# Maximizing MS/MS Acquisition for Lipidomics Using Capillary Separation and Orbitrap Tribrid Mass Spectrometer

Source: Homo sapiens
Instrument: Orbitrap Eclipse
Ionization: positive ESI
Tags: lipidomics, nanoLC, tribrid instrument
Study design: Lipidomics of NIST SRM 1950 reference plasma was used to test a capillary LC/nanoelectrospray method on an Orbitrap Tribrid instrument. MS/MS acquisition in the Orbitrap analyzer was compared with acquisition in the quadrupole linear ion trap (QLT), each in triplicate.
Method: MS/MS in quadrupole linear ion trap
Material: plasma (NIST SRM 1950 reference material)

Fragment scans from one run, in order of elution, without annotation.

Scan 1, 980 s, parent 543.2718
msms <- data.frame(mz = c(86.0551, 104.1111, 184.0641, 215.9590, 272.0261, 321.0290, 482.2361, 483.4120, 484.2711, 525.4590),
  relInt = c(10, 93, 100, 13, 58, 16, 27, 10, 37, 21))

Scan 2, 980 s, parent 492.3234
msms <- data.frame(mz = c(86.0770, 146.9380, 184.0790, 307.0950, 346.3750, 363.2310, 419.2140, 433.3740, 448.2411, 475.2721),
  relInt = c(6, 38, 5, 17, 44, 100, 56, 5, 9, 22))

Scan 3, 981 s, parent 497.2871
msms <- data.frame(mz = c(86.0591, 104.1111, 105.0881, 106.0700, 184.0701, 185.0970, 186.0271, 187.0791, 316.2710, 481.3300),
  relInt = c(9, 100, 44, 19, 93, 55, 63, 15, 4, 30))

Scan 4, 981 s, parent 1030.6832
msms <- data.frame(mz = c(86.0420, 104.1360, 146.8930, 259.2661, 485.3250, 492.2591, 527.3110, 528.3400, 544.4470, 590.1260),
  relInt = c(10, 54, 10, 9, 100, 13, 10, 11, 83, 11))

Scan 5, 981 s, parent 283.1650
msms <- data.frame(mz = c(54.9470, 57.0080, 69.0350, 71.0290, 83.0301, 88.1151, 89.0250, 95.1120, 121.1090, 142.0370),
  relInt = c(11, 6, 3, 4, 4, 37, 4, 3, 3, 100))

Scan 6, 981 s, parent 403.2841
msms <- data.frame(mz = c(57.0830, 99.0160, 100.0640, 149.0550, 171.1210, 222.0810, 225.0381, 225.9440, 240.0611, 296.0740),
  relInt = c(6, 11, 3, 4, 100, 6, 9, 10, 7, 9))

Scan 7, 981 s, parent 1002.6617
msms <- data.frame(mz = c(104.1040, 111.0960, 183.9951, 200.9810, 401.1830, 480.3401, 480.7260, 504.3161, 522.3810, 522.8900),
  relInt = c(90, 17, 82, 16, 16, 31, 11, 24, 100, 10))

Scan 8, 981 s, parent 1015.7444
msms <- data.frame(mz = c(104.0900, 184.0460, 378.6990, 470.4460, 494.2480, 511.3960, 518.3370, 528.3090, 529.4120, 736.6200),
  relInt = c(66, 100, 17, 58, 19, 24, 23, 79, 55, 27))

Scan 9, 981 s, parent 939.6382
msms <- data.frame(mz = c(183.8900, 201.1351, 421.1490, 470.4660, 481.1880, 482.2970, 483.5461, 707.2220, 813.2070, 844.2710),
  relInt = c(32, 100, 28, 34, 47, 41, 28, 32, 32, 28))

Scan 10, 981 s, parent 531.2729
msms <- data.frame(mz = c(86.0551, 104.1380, 105.1301, 119.1200, 184.0240, 185.0550, 186.0930, 348.3560, 470.2940, 513.4771),
  relInt = c(6, 93, 34, 15, 100, 47, 31, 4, 15, 31))

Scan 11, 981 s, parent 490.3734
msms <- data.frame(mz = c(61.9751, 99.0531, 117.0610, 339.3570, 347.4070, 348.3460, 349.3870, 360.0790, 381.2880, 472.3880),
  relInt = c(10, 11, 26, 26, 46, 22, 100, 14, 65, 13))

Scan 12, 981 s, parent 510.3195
msms <- data.frame(mz = c(184.0830, 258.1281, 327.3441, 467.3700, 492.4170),
  relInt = c(100, 2, 3, 5, 13))

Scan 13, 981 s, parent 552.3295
msms <- data.frame(mz = c(86.0350, 105.0841, 146.9740, 183.9700, 221.0580, 239.0260, 347.3470, 492.3750, 493.3700, 534.4011),
  relInt = c(7, 14, 7, 17, 4, 6, 3, 15, 100, 4))

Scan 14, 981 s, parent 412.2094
msms <- data.frame(mz = c(56.9600, 81.0851, 85.1060, 86.0841, 104.0670, 184.0710, 229.1750, 306.2501, 376.4080, 394.2940),
  relInt = c(5, 5, 5, 8, 88, 100, 6, 19, 5, 13))

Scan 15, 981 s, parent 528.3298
msms <- data.frame(mz = c(104.1421, 184.0240, 258.0540, 345.3990, 510.4340),
  relInt = c(77, 100, 2, 3, 19))

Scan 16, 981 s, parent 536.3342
msms <- data.frame(mz = c(104.1201, 148.9420, 166.9980, 184.0670, 281.0830, 299.0100, 344.9970, 358.9220, 415.0421, 518.3480),
  relInt = c(59, 21, 17, 86, 14, 100, 12, 15, 33, 16))

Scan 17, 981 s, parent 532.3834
msms <- data.frame(mz = c(58.0141, 74.1071, 76.0471, 86.0511, 184.0110, 225.0090, 238.9720, 240.1350, 474.2030, 475.2461),
  relInt = c(19, 31, 100, 8, 18, 8, 9, 7, 8, 55))

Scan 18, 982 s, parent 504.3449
msms <- data.frame(mz = c(89.0270, 104.1370, 133.0690, 362.3370, 442.2460, 443.2061, 444.3070, 459.3020, 460.2600, 485.4471),
  relInt = c(22, 39, 15, 52, 31, 18, 100, 15, 91, 19))

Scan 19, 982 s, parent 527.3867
msms <- data.frame(mz = c(89.0670, 90.0480, 104.1080, 133.1340, 134.0280, 177.1640, 184.0430, 327.2220, 328.2000, 509.3311),
  relInt = c(78, 15, 85, 74, 24, 20, 100, 36, 47, 26))

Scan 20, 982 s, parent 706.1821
msms <- data.frame(mz = c(98.0920, 112.1021, 126.1261, 140.1160, 165.1171, 182.1631, 184.1210, 192.1170, 210.0860, 228.1261),
  relInt = c(5, 14, 20, 9, 8, 100, 39, 6, 31, 78))

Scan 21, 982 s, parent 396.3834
msms <- data.frame(mz = c(57.9380, 66.9560, 81.1100, 84.0431, 85.1001, 89.0830, 94.9721, 123.0680, 140.1250, 142.1080),
  relInt = c(100, 5, 13, 9, 6, 7, 6, 41, 19, 7))

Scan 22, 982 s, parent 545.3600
msms <- data.frame(mz = c(104.1210, 105.1180, 121.1001, 146.9350, 184.0730, 307.1241, 485.2540, 486.2780, 527.3831, 545.3660),
  relInt = c(100, 16, 10, 7, 55, 29, 14, 97, 10, 47))

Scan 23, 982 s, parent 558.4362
msms <- data.frame(mz = c(95.0510, 100.0891, 101.0900, 104.0191, 183.9841, 412.2650, 499.3921, 500.2290, 541.2560, 541.6710),
  relInt = c(6, 100, 24, 15, 17, 7, 5, 5, 14, 11))

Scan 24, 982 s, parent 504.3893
msms <- data.frame(mz = c(86.0580, 125.0151, 159.1000, 160.0620, 162.9521, 364.1731, 367.3290, 368.2900, 446.2531, 487.3530),
  relInt = c(66, 14, 100, 24, 25, 13, 30, 76, 76, 42))

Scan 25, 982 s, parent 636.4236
msms <- data.frame(mz = c(184.0831, 337.0620, 393.1550, 469.2080, 525.2390, 581.3230),
  relInt = c(9, 8, 11, 6, 42, 100))

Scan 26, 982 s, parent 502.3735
msms <- data.frame(mz = c(86.0570, 104.1040, 133.1220, 308.2860, 339.3480, 361.2831, 405.4580, 441.2260, 443.2620, 459.2700),
  relInt = c(7, 44, 4, 5, 6, 3, 5, 13, 100, 60))

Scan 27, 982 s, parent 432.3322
msms <- data.frame(mz = c(68.9440, 119.1111, 129.1070, 135.1190, 187.0760, 282.2540, 285.2791, 397.3070, 414.4070, 432.3290),
  relInt = c(4, 100, 5, 37, 5, 12, 22, 11, 4, 5))

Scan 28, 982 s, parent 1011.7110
msms <- data.frame(mz = c(104.1440, 443.3531, 481.3110, 482.3800, 485.0530, 524.3700, 531.3930, 532.3940, 553.5541, 1011.7200),
  relInt = c(100, 68, 67, 29, 27, 83, 40, 64, 52, 86))

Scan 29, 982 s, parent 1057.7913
msms <- data.frame(mz = c(86.0000, 104.1311, 183.9880, 327.3380, 492.3080, 511.2260, 511.5520, 529.4660, 548.3380, 875.3100),
  relInt = c(9, 86, 100, 7, 7, 8, 11, 92, 9, 6))

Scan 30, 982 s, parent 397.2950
msms <- data.frame(mz = c(58.0471, 66.9611, 71.0640, 81.0960, 85.0580, 95.1220, 97.0240, 109.1500, 119.0090, 123.1180),
  relInt = c(86, 100, 41, 40, 67, 72, 34, 42, 91, 48))

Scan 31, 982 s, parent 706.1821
msms <- data.frame(mz = c(112.0360, 126.1170, 182.1741, 183.1400, 184.2301, 185.1280, 210.1010, 211.0950, 228.1570, 229.1691),
  relInt = c(21, 23, 100, 95, 55, 34, 29, 34, 77, 80))

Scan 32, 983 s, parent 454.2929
msms <- data.frame(mz = c(61.9680, 123.0800, 154.9850, 184.0290, 282.2420, 289.2000, 290.0280, 312.8900, 313.3030, 436.3770),
  relInt = c(8, 5, 5, 15, 6, 9, 9, 5, 100, 7))

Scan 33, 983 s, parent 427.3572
msms <- data.frame(mz = c(57.0671, 69.0770, 71.0831, 121.1581, 139.1331, 149.1371, 165.1151, 185.1250, 203.1181, 427.3550),
  relInt = c(10, 5, 14, 12, 30, 4, 20, 29, 100, 7))

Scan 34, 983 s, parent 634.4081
msms <- data.frame(mz = c(184.0591, 185.0370),
  relInt = c(100, 22))

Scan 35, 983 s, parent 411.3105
msms <- data.frame(mz = c(56.9291, 75.0181, 81.1140, 95.0561, 109.0561, 123.1371, 130.0670, 133.0341, 327.1841, 393.3520),
  relInt = c(82, 51, 81, 100, 68, 46, 51, 74, 55, 68))

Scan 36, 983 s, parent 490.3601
msms <- data.frame(mz = c(105.0280, 117.0850, 119.1561, 339.2570, 347.3950, 348.2621, 349.2820, 360.1870, 381.2650, 399.0840),
  relInt = c(37, 86, 25, 56, 39, 38, 100, 52, 67, 28))

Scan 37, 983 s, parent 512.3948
msms <- data.frame(mz = c(104.0741, 123.0970, 124.1070, 184.0640, 185.0921, 186.1001, 256.2480, 312.2910, 313.2900, 495.2880),
  relInt = c(32, 20, 10, 46, 17, 16, 8, 58, 100, 18))

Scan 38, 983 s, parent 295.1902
msms <- data.frame(mz = c(56.9491, 72.9841, 90.9721, 95.1200, 97.0300, 221.1340, 225.0681, 226.9890, 239.2061, 277.2591),
  relInt = c(12, 23, 22, 5, 3, 4, 100, 15, 4, 4))

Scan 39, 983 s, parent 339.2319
msms <- data.frame(mz = c(55.0251, 57.0620, 69.0971, 81.1070, 95.1251, 97.1240, 109.1070, 135.1140, 149.1620, 265.2560),
  relInt = c(46, 76, 100, 65, 84, 82, 47, 39, 23, 22))

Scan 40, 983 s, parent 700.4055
msms <- data.frame(mz = c(119.1070, 167.0900, 184.0850, 221.1550, 225.0650, 239.0280, 242.2910, 295.1870, 297.0880, 299.0150),
  relInt = c(100, 7, 55, 7, 14, 15, 11, 8, 8, 7))

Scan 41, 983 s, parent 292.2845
msms <- data.frame(mz = c(42.9150, 56.9641, 70.9771, 80.9710, 85.0411, 89.0180, 105.0550, 148.9170, 250.1681, 274.1940),
  relInt = c(10, 76, 56, 8, 40, 100, 11, 14, 8, 13))

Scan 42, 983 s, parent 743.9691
msms <- data.frame(mz = c(122.9841, 413.0070, 427.6880, 454.6980, 483.5710, 496.9301, 511.8200, 525.8890, 539.0071, 620.8240),
  relInt = c(24, 31, 30, 67, 25, 65, 72, 42, 87, 100))

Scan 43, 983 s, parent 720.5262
msms <- data.frame(mz = c(85.1120, 88.9561, 133.0831, 165.1420, 177.0700, 184.0291, 333.2321, 519.4770, 537.4390, 661.5171),
  relInt = c(13, 31, 27, 12, 19, 100, 19, 12, 14, 13))

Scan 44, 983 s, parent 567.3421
msms <- data.frame(mz = c(86.0381, 146.9020, 375.2711, 399.1870, 455.1620, 456.0260, 507.2350, 508.3440, 549.2921, 567.3380),
  relInt = c(2, 2, 11, 3, 74, 2, 2, 19, 2, 100))

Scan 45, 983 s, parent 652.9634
msms <- data.frame(mz = c(385.1920, 426.9241, 468.7510, 469.1180, 483.8240, 511.0910, 525.9660, 552.9270, 579.3450, 585.0590),
  relInt = c(12, 19, 22, 16, 13, 30, 39, 100, 10, 15))

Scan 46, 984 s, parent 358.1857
msms <- data.frame(mz = c(54.9530, 81.0001, 99.0591, 225.1530, 269.1591),
  relInt = c(6, 3, 100, 5, 15))

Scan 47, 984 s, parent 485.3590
msms <- data.frame(mz = c(73.0191, 123.1370, 129.1040, 146.9700, 283.2900, 284.2780, 301.2900, 339.3130, 340.3271, 341.3680),
  relInt = c(10, 5, 4, 10, 8, 14, 10, 11, 35, 100))

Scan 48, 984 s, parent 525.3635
msms <- data.frame(mz = c(104.1251, 105.1180, 183.9790, 185.1290, 186.0650, 239.0560, 337.0320, 465.3240, 469.1220, 507.3961),
  relInt = c(100, 46, 97, 52, 69, 21, 25, 24, 76, 36))

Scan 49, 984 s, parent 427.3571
msms <- data.frame(mz = c(60.0401, 71.0391, 84.9850, 139.0791, 165.0461, 166.0860, 185.1221, 203.1890, 204.1181, 369.2640),
  relInt = c(16, 11, 100, 15, 19, 9, 12, 48, 28, 21))

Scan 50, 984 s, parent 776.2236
msms <- data.frame(mz = c(184.0150, 254.2380, 262.1031, 280.1790, 426.7401, 468.9280, 510.9760, 514.7521, 578.8540, 606.0650),
  relInt = c(56, 46, 24, 100, 52, 44, 36, 31, 27, 27))

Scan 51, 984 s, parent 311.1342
msms <- data.frame(mz = c(57.0031, 69.0350, 73.0281, 81.0601, 83.1161, 95.0361, 97.1000, 221.1021, 225.0650, 239.0121),
  relInt = c(43, 40, 23, 27, 38, 29, 29, 89, 43, 100))

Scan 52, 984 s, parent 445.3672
msms <- data.frame(mz = c(73.0561, 91.0991, 139.1680, 149.0540, 165.0110, 167.0580, 185.0510, 203.0851, 204.0670, 358.9570),
  relInt = c(23, 28, 18, 25, 68, 18, 30, 100, 56, 99))

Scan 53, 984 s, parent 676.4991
msms <- data.frame(mz = c(86.9950, 89.0340, 133.0320, 164.9691, 177.0760, 184.0370, 198.1081, 289.3091, 333.2690, 493.3160),
  relInt = c(6, 18, 15, 5, 9, 100, 5, 6, 8, 5))

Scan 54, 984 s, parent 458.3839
msms <- data.frame(mz = c(71.0220, 80.9641, 89.1140, 127.1330, 133.0950, 181.0660, 199.1271, 203.0730, 308.2461, 315.2380),
  relInt = c(26, 23, 26, 80, 36, 28, 27, 40, 100, 75))

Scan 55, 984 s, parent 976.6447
msms <- data.frame(mz = c(86.0021, 184.0680, 428.4480, 459.4330, 480.2500, 481.3590, 497.2010, 518.3430, 536.2820, 958.7480),
  relInt = c(24, 39, 18, 100, 24, 24, 28, 29, 17, 21))

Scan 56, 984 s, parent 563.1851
msms <- data.frame(mz = c(105.1101, 184.0950, 197.0331, 392.6801, 393.2531, 485.1530, 503.2970, 504.3740, 527.4731, 545.2840),
  relInt = c(17, 5, 75, 3, 100, 9, 3, 3, 2, 5))

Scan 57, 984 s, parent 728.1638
msms <- data.frame(mz = c(184.1550, 201.1030, 226.1071, 273.1700, 313.2390, 428.2931, 519.0930, 534.0500, 546.4490, 583.2361),
  relInt = c(80, 58, 30, 100, 46, 55, 24, 24, 37, 29))

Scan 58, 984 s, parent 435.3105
msms <- data.frame(mz = c(56.9480, 69.0510, 71.0530, 123.1640, 143.0430, 149.0121, 266.9781, 323.1190, 379.3410, 417.1530),
  relInt = c(31, 41, 49, 20, 20, 100, 26, 89, 70, 21))

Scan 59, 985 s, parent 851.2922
msms <- data.frame(mz = c(95.0960, 110.9540, 112.0491, 123.0060, 222.2570, 265.2111, 320.3160, 328.2630, 428.1660, 740.8351),
  relInt = c(71, 55, 46, 45, 54, 45, 64, 53, 100, 47))

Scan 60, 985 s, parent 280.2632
msms <- data.frame(mz = c(56.9550, 69.0561, 81.0201, 83.0550, 95.0531, 123.0721, 149.0231, 150.0630, 245.2511, 263.1671),
  relInt = c(35, 24, 22, 16, 27, 15, 100, 79, 17, 21))

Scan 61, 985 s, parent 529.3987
msms <- data.frame(mz = c(104.9830, 184.0100, 258.1360, 346.3900, 452.4280, 511.4840),
  relInt = c(4, 100, 9, 13, 5, 62))

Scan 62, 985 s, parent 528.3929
msms <- data.frame(mz = c(86.0960, 184.0891, 258.0591, 345.2950, 510.4781),
  relInt = c(5, 100, 3, 4, 18))

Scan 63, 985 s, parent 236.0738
msms <- data.frame(mz = c(55.9361, 57.0171, 58.0070, 95.0920, 103.9380, 104.9931, 141.0370, 179.1371, 180.1310, 219.0811),
  relInt = c(8, 30, 10, 43, 10, 12, 51, 8, 24, 100))

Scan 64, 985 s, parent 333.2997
msms <- data.frame(mz = c(56.9641, 71.0461, 85.0601, 89.0470, 95.0780, 109.0881, 133.0891, 149.0520, 151.0820, 315.2080),
  relInt = c(87, 82, 53, 100, 18, 17, 28, 19, 38, 24))

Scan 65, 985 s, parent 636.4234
msms <- data.frame(mz = c(184.0511, 185.0721, 186.1010, 337.0171, 393.0870, 394.0450, 525.2760, 526.2370, 581.3070, 582.3220),
  relInt = c(31, 11, 6, 5, 8, 6, 11, 36, 13, 100))

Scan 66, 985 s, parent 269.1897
msms <- data.frame(mz = c(54.8991, 56.9781, 69.0141, 81.0650, 83.0640, 95.0011, 99.0431, 109.1180, 213.1820, 251.1040),
  relInt = c(35, 23, 17, 14, 19, 12, 100, 11, 14, 17))

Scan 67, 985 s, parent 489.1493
msms <- data.frame(mz = c(104.9641, 122.9881, 303.0670, 346.3250, 347.3530, 348.3460, 359.1121, 411.1310, 433.2020, 471.3060),
  relInt = c(49, 25, 21, 26, 26, 100, 64, 37, 36, 26))

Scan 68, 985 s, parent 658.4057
msms <- data.frame(mz = c(86.0790, 89.1190, 119.1560, 133.1031, 146.9560, 177.0690, 184.1111, 453.3700, 475.4060, 599.3740),
  relInt = c(11, 11, 3, 12, 8, 5, 14, 5, 100, 70))

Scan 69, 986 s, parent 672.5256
msms <- data.frame(mz = c(87.0530, 89.1260, 90.0941, 133.0780, 134.1161, 135.0901, 177.0840, 183.9680, 460.1910, 615.3770),
  relInt = c(10, 100, 22, 92, 20, 15, 27, 51, 15, 10))

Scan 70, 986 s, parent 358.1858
msms <- data.frame(mz = c(73.0051, 81.0460, 91.0611, 92.9980, 98.9951, 100.0750, 270.1461, 289.0280, 303.0981, 341.2850),
  relInt = c(22, 10, 21, 9, 100, 36, 12, 22, 38, 20))

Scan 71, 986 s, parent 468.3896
msms <- data.frame(mz = c(89.1160, 104.1400, 133.1380, 184.0090, 282.9880, 310.2430, 311.3630, 367.3570, 368.3670, 412.2180),
  relInt = c(36, 40, 23, 55, 15, 15, 17, 45, 100, 9))

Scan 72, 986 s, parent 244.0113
msms <- data.frame(mz = c(54.9491, 56.8940, 72.9491, 83.1200, 84.9891, 129.9380, 159.9740, 188.0330, 216.0360, 226.1411),
  relInt = c(76, 6, 23, 100, 7, 6, 19, 8, 15, 6))

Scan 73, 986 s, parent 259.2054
msms <- data.frame(mz = c(56.9991, 68.9680, 119.1370, 123.0620, 135.0050, 149.0581, 161.0800, 175.0470, 189.0820, 241.0840),
  relInt = c(54, 52, 42, 46, 46, 45, 47, 100, 44, 44))

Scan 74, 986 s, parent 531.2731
msms <- data.frame(mz = c(74.0070, 86.0930, 105.1060, 119.1240, 146.9610, 183.9870, 186.1400, 327.2761, 381.4190, 473.3040),
  relInt = c(10, 7, 4, 8, 6, 6, 4, 6, 4, 100))

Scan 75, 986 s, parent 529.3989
msms <- data.frame(mz = c(104.1161, 105.1001, 184.0880, 185.0350, 258.1260, 347.4231, 512.4830),
  relInt = c(82, 22, 100, 28, 3, 4, 24))

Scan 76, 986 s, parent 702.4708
msms <- data.frame(mz = c(184.0670, 185.0981),
  relInt = c(100, 16))

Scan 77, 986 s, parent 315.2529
msms <- data.frame(mz = c(54.9530, 57.0210, 91.0080, 121.1100, 139.0701, 149.0130, 187.0571, 203.1000, 225.0141, 226.0851),
  relInt = c(47, 36, 33, 55, 100, 37, 32, 87, 37, 51))

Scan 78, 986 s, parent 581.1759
msms <- data.frame(mz = c(123.0420, 196.9810, 198.1160, 394.1930, 411.1461, 412.1400, 470.1060, 525.0980, 526.2111, 529.4420),
  relInt = c(10, 63, 32, 6, 41, 100, 5, 8, 41, 6))

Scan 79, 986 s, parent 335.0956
msms <- data.frame(mz = c(57.0341, 70.9781, 81.0330, 109.0440, 121.1560, 123.1210, 133.1390, 149.0340, 202.0840, 317.2811),
  relInt = c(15, 13, 17, 10, 9, 17, 10, 100, 9, 12))

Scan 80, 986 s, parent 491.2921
msms <- data.frame(mz = c(146.9100, 323.0740, 324.1220, 362.2200, 363.2111, 379.1641, 380.1800, 419.2340, 435.2500, 436.2450),
  relInt = c(17, 20, 28, 30, 56, 35, 100, 39, 16, 96))

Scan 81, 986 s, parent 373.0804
msms <- data.frame(mz = c(72.9741, 74.0141, 91.0370, 92.0511, 123.0890, 269.0240, 269.9580, 285.0400, 285.9231, 356.0820),
  relInt = c(29, 11, 27, 10, 3, 4, 7, 21, 55, 100))

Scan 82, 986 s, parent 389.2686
msms <- data.frame(mz = c(57.0101, 69.0150, 71.0240, 111.0460, 123.0930, 148.9671, 166.9760, 193.1091, 202.2400, 223.0120),
  relInt = c(11, 15, 11, 5, 9, 100, 10, 7, 5, 6))

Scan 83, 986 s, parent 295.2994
msms <- data.frame(mz = c(56.9680, 72.9850, 91.0701, 95.0740, 109.0830, 123.0500, 221.1301, 225.0311, 226.9881, 277.2170),
  relInt = c(12, 21, 22, 6, 5, 5, 5, 100, 15, 5))

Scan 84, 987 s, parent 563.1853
msms <- data.frame(mz = c(74.0230, 104.0661, 104.9540, 133.0830, 184.0831, 197.0410, 198.0830, 283.1770, 393.1520, 394.0951),
  relInt = c(15, 44, 14, 18, 31, 72, 45, 38, 46, 100))

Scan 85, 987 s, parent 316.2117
msms <- data.frame(mz = c(56.9500, 102.0551, 123.1510, 139.1330, 140.0200, 159.0260, 175.9870, 203.2050, 204.0721, 216.1160),
  relInt = c(16, 39, 17, 10, 13, 18, 23, 11, 11, 100))

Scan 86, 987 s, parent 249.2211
msms <- data.frame(mz = c(56.9030, 69.0520, 81.0460, 95.0670, 118.0960, 123.0260, 151.0710, 161.0891, 193.0760, 231.2070),
  relInt = c(67, 55, 63, 51, 52, 68, 48, 100, 78, 48))

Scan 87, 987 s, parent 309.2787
msms <- data.frame(mz = c(57.0351, 58.9491, 69.0390, 71.0360, 81.0570, 83.0651, 95.0560, 109.0951, 123.0470, 253.0990),
  relInt = c(40, 100, 23, 15, 26, 20, 22, 20, 35, 16))

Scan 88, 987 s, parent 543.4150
msms <- data.frame(mz = c(104.1391, 105.1370, 146.9740, 184.0820, 185.0430, 339.3550, 485.3220, 526.4221),
  relInt = c(91, 2, 7, 35, 2, 5, 100, 5))

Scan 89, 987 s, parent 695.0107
msms <- data.frame(mz = c(384.9300, 441.9810, 468.9250, 484.0070, 510.8750, 525.8140, 527.0731, 552.9321, 553.2740, 634.9030),
  relInt = c(32, 42, 94, 31, 94, 100, 32, 86, 86, 48))

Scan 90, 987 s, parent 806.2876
msms <- data.frame(mz = c(88.9381, 133.0720, 184.1241, 224.1930, 316.1450, 358.9660, 622.3830, 623.5530, 660.6230, 788.3630),
  relInt = c(8, 9, 100, 8, 5, 6, 10, 11, 8, 97))

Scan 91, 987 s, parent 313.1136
msms <- data.frame(mz = c(57.0181, 91.0390, 99.0280, 149.0201, 223.0460, 225.0130, 227.0020),
  relInt = c(3, 100, 5, 49, 5, 12, 2))

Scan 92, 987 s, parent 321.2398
msms <- data.frame(mz = c(57.0131, 69.0770, 81.0430, 95.0640, 97.1210, 99.0380, 109.0971, 123.0950, 148.9310, 303.2900),
  relInt = c(42, 67, 73, 100, 47, 66, 56, 41, 48, 66))

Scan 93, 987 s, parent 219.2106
msms <- data.frame(mz = c(76.9861, 93.0220, 94.9881, 105.0910, 107.0940, 121.0770, 135.1391, 140.9700, 163.1241, 177.1160),
  relInt = c(20, 6, 100, 14, 6, 9, 6, 31, 3, 4))

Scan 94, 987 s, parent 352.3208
msms <- data.frame(mz = c(54.9830, 56.9990, 67.0210, 81.0920, 83.0760, 98.9461, 109.0740, 296.1851, 317.2940, 335.2740),
  relInt = c(11, 11, 16, 25, 13, 100, 20, 18, 12, 39))

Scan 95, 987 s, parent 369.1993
msms <- data.frame(mz = c(56.9450, 73.0410, 85.0431, 149.0910, 164.0120, 166.9951, 281.1111, 299.0771, 313.1490, 327.0771),
  relInt = c(11, 8, 30, 100, 8, 85, 16, 100, 38, 28))

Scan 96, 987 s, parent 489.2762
msms <- data.frame(mz = c(105.1000, 303.0930, 318.9630, 346.3720, 347.2501, 348.3191, 359.1390, 375.1790, 377.1631, 433.2410),
  relInt = c(11, 40, 9, 10, 11, 37, 100, 10, 10, 42))

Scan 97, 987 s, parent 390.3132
msms <- data.frame(mz = c(73.0020, 91.0780, 149.0240, 149.9900, 269.0020, 284.9901, 301.2850, 319.3570, 355.1130, 373.0710),
  relInt = c(10, 8, 8, 4, 4, 21, 3, 7, 100, 3))

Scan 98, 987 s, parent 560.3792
msms <- data.frame(mz = c(102.0920, 104.0801, 185.0511, 187.1710, 285.3021, 315.2060, 397.2990, 413.3350, 501.1581, 501.5130),
  relInt = c(44, 18, 29, 8, 33, 22, 100, 28, 8, 11))

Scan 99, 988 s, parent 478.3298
msms <- data.frame(mz = c(86.0490, 117.0840, 149.0500, 184.0340, 222.1310, 227.0110, 337.3000, 371.1430, 383.3521, 419.3280),
  relInt = c(33, 25, 26, 100, 33, 27, 41, 36, 89, 34))

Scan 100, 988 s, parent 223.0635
msms <- data.frame(mz = c(54.9761, 56.0150, 79.0850, 81.0220, 82.0950, 84.9241, 107.0480, 120.0790, 180.1930, 212.0210),
  relInt = c(100, 24, 18, 36, 23, 65, 40, 50, 16, 15))

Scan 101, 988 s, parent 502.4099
msms <- data.frame(mz = c(86.1170, 89.0990, 104.1301, 121.0500, 133.0830, 308.3240, 359.1970, 396.2820, 443.3180, 459.2231),
  relInt = c(10, 4, 52, 4, 5, 67, 4, 6, 100, 14))

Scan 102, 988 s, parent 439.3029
msms <- data.frame(mz = c(61.9771, 89.0770, 133.0860, 240.1500, 241.1130, 283.3110, 300.3651, 340.3181, 380.2650, 384.3481),
  relInt = c(5, 4, 4, 3, 3, 26, 17, 100, 3, 3))

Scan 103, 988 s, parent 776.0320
msms <- data.frame(mz = c(280.2170, 384.9190, 427.0070, 469.0180, 510.8800, 514.6970, 542.9190, 578.9371, 605.9841, 716.0510),
  relInt = c(100, 40, 34, 51, 92, 57, 94, 86, 40, 69))

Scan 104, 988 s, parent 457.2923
msms <- data.frame(mz = c(121.0520, 127.0731, 132.9880, 165.0220, 181.0980, 203.2160, 270.2220, 308.2390, 315.2191, 396.2801),
  relInt = c(11, 24, 12, 11, 10, 16, 13, 100, 25, 11))

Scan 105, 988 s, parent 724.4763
msms <- data.frame(mz = c(86.0640, 88.1050, 184.0611, 270.2881, 541.4280, 541.8040, 576.4880, 653.4360, 665.3610, 690.5300),
  relInt = c(4, 11, 100, 29, 11, 4, 3, 4, 5, 8))

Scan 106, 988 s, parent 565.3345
msms <- data.frame(mz = c(86.0791, 123.0770, 271.2431, 319.0230, 337.1001, 397.3811, 419.2721, 435.3191, 505.3321, 506.3600),
  relInt = c(13, 12, 19, 16, 15, 18, 100, 71, 14, 91))

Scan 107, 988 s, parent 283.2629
msms <- data.frame(mz = c(54.9401, 56.9641, 71.0260, 83.0360, 84.0840, 88.0591, 89.0741, 95.1101, 142.0670, 143.0101),
  relInt = c(20, 15, 11, 5, 7, 50, 20, 6, 100, 100))

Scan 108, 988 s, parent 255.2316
msms <- data.frame(mz = c(57.0550, 108.1261, 133.0101, 155.0770, 159.0420, 183.1970, 185.1310, 187.1270, 201.1320, 239.1090),
  relInt = c(42, 34, 69, 32, 65, 34, 38, 47, 100, 52))

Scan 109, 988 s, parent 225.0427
msms <- data.frame(mz = c(55.0000, 56.9710, 69.0520, 73.0190, 81.0021, 109.1480, 121.0950, 170.9700, 209.0990),
  relInt = c(100, 3, 3, 18, 2, 2, 3, 2, 4))

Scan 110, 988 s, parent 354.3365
msms <- data.frame(mz = c(56.9900, 68.9880, 83.0700, 86.9351, 94.9980, 97.1050, 111.1141, 296.2921, 336.2650, 354.3330),
  relInt = c(38, 24, 29, 31, 23, 47, 29, 46, 18, 100))

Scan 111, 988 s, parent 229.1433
msms <- data.frame(mz = c(54.9851, 56.9771, 68.9810, 83.0110, 88.0260, 100.0181, 107.9890, 114.0760, 115.0780, 145.0250),
  relInt = c(10, 9, 24, 8, 8, 100, 9, 15, 10, 8))

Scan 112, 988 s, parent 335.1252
msms <- data.frame(mz = c(56.9220, 80.9880, 85.0680, 95.1251, 109.1410, 121.0721, 135.1220, 149.0381, 279.0141, 317.3230),
  relInt = c(19, 18, 55, 20, 10, 13, 10, 100, 11, 10))

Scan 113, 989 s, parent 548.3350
msms <- data.frame(mz = c(86.0810, 104.1370, 119.1050, 184.1281, 270.2870, 333.2850, 407.3640, 487.3181, 505.3420, 530.4020),
  relInt = c(6, 74, 3, 100, 7, 7, 13, 6, 8, 19))

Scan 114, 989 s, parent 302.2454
msms <- data.frame(mz = c(54.9390, 56.9981, 81.0751, 99.0110, 102.0530, 123.1480, 141.1071, 163.1170, 202.1611, 213.0730),
  relInt = c(7, 10, 7, 100, 29, 16, 8, 6, 10, 12))

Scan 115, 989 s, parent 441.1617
msms <- data.frame(mz = c(56.9981, 81.0601, 83.0710, 95.1340, 97.0540, 99.0511, 159.0141, 265.2501, 341.3760, 381.3441),
  relInt = c(24, 24, 22, 31, 21, 24, 88, 44, 76, 100))

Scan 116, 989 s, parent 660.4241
msms <- data.frame(mz = c(184.0260, 270.3340, 271.2820),
  relInt = c(100, 15, 3))

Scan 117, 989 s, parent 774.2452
msms <- data.frame(mz = c(95.0601, 154.1020, 182.1281, 184.0550, 200.0291, 252.2110, 253.1880, 260.2271, 278.2990, 296.1460),
  relInt = c(14, 10, 9, 10, 11, 100, 10, 26, 92, 32))

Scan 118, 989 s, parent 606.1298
msms <- data.frame(mz = c(104.0651, 142.1071, 184.0430, 270.1780, 426.7190, 455.2880, 521.8890, 529.1370, 563.8840, 589.1050),
  relInt = c(30, 13, 100, 14, 12, 12, 15, 14, 37, 52))
